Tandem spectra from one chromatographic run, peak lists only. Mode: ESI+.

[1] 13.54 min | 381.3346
x 381.332 intensity 100
x 379.302 intensity 11
x 150.131 intensity 10
x 172.111 intensity 9
x 133.064 intensity 9
x 158.963 intensity 8
x 107.972 intensity 8
x 366.372 intensity 8
x 379.174 intensity 8
x 214.122 intensity 7
x 193.195 intensity 7
x 341.205 intensity 7
x 286.321 intensity 7
x 316.857 intensity 6

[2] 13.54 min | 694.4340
x 424.141 intensity 100
x 425.141 intensity 67
x 694.429 intensity 64
x 692.466 intensity 44
x 426.136 intensity 28
x 691.434 intensity 20
x 396.144 intensity 17
x 691.784 intensity 15
x 692.532 intensity 14
x 150.128 intensity 14
x 633.468 intensity 14
x 498.338 intensity 13
x 690.814 intensity 12
x 398.167 intensity 12

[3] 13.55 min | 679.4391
x 679.440 intensity 100
x 239.090 intensity 94
x 677.423 intensity 65
x 150.126 intensity 57
x 677.487 intensity 44
x 676.520 intensity 39
x 211.092 intensity 31
x 535.394 intensity 25
x 257.100 intensity 22
x 172.121 intensity 18
x 619.426 intensity 17
x 677.506 intensity 17
x 336.217 intensity 16
x 538.341 intensity 16

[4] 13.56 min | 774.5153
x 774.510 intensity 100
x 772.496 intensity 45
x 334.163 intensity 34
x 295.115 intensity 19
x 714.479 intensity 15
x 316.154 intensity 13
x 249.109 intensity 12
x 712.472 intensity 10
x 184.071 intensity 10
x 231.100 intensity 9
x 216.101 intensity 9
x 306.180 intensity 9
x 277.099 intensity 8
x 663.406 intensity 8

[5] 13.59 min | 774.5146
x 774.511 intensity 100
x 772.496 intensity 32
x 295.115 intensity 22
x 714.489 intensity 20
x 334.166 intensity 17
x 316.151 intensity 15
x 242.146 intensity 9
x 260.159 intensity 9
x 185.993 intensity 9
x 289.167 intensity 9
x 306.162 intensity 9
x 277.101 intensity 9
x 226.127 intensity 8
x 602.361 intensity 8

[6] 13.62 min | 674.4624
x 674.463 intensity 100
x 150.127 intensity 44
x 293.173 intensity 37
x 672.636 intensity 24
x 294.182 intensity 23
x 672.475 intensity 23
x 671.404 intensity 20
x 449.219 intensity 19
x 636.334 intensity 19
x 136.110 intensity 18
x 241.975 intensity 17
x 322.214 intensity 17
x 331.178 intensity 17
x 129.992 intensity 16

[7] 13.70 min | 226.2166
x 226.218 intensity 100
x 111.116 intensity 11
x 184.204 intensity 11
x 158.960 intensity 9
x 109.111 intensity 9
x 183.087 intensity 9
x 224.195 intensity 9
x 210.128 intensity 8
x 151.073 intensity 8
x 182.963 intensity 7
x 211.133 intensity 7
x 170.078 intensity 7
x 184.985 intensity 7
x 167.178 intensity 6

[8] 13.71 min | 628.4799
x 560.498 intensity 100
x 150.127 intensity 46
x 561.501 intensity 23
x 625.521 intensity 16
x 593.534 intensity 15
x 225.072 intensity 14
x 243.175 intensity 14
x 281.132 intensity 14
x 340.291 intensity 14
x 626.688 intensity 14
x 610.526 intensity 13
x 625.685 intensity 13
x 341.353 intensity 13
x 411.269 intensity 13

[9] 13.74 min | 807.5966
x 807.597 intensity 100
x 524.324 intensity 34
x 523.328 intensity 32
x 184.075 intensity 26
x 150.128 intensity 17
x 525.330 intensity 15
x 805.581 intensity 14
x 396.925 intensity 12
x 804.557 intensity 12
x 367.287 intensity 11
x 236.160 intensity 11
x 695.887 intensity 11
x 331.236 intensity 10
x 804.496 intensity 10

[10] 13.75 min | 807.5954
x 807.597 intensity 100
x 184.077 intensity 31
x 525.344 intensity 30
x 805.578 intensity 27
x 261.142 intensity 25
x 523.324 intensity 22
x 217.105 intensity 21
x 218.110 intensity 19
x 804.511 intensity 19
x 341.288 intensity 17
x 627.525 intensity 17
x 805.667 intensity 17
x 236.157 intensity 17
x 567.430 intensity 17

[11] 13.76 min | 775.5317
x 775.528 intensity 100
x 305.173 intensity 22
x 185.988 intensity 21
x 285.106 intensity 21
x 663.412 intensity 21
x 184.074 intensity 20
x 773.881 intensity 18
x 773.630 intensity 18
x 217.104 intensity 15
x 136.079 intensity 14
x 773.501 intensity 14
x 167.981 intensity 14
x 220.069 intensity 13
x 271.144 intensity 13

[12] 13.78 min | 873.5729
x 873.578 intensity 100
x 813.547 intensity 50
x 871.604 intensity 45
x 217.105 intensity 44
x 305.098 intensity 25
x 326.176 intensity 24
x 372.176 intensity 23
x 807.599 intensity 21
x 869.590 intensity 21
x 455.305 intensity 21
x 870.612 intensity 20
x 813.595 intensity 20
x 355.173 intensity 19
x 871.748 intensity 19

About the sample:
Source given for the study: mixed oral bacterial isolates
MS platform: maXis
Preparation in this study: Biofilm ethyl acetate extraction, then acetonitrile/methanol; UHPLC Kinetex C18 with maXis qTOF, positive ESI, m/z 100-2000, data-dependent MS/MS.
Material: biofilm extract
Data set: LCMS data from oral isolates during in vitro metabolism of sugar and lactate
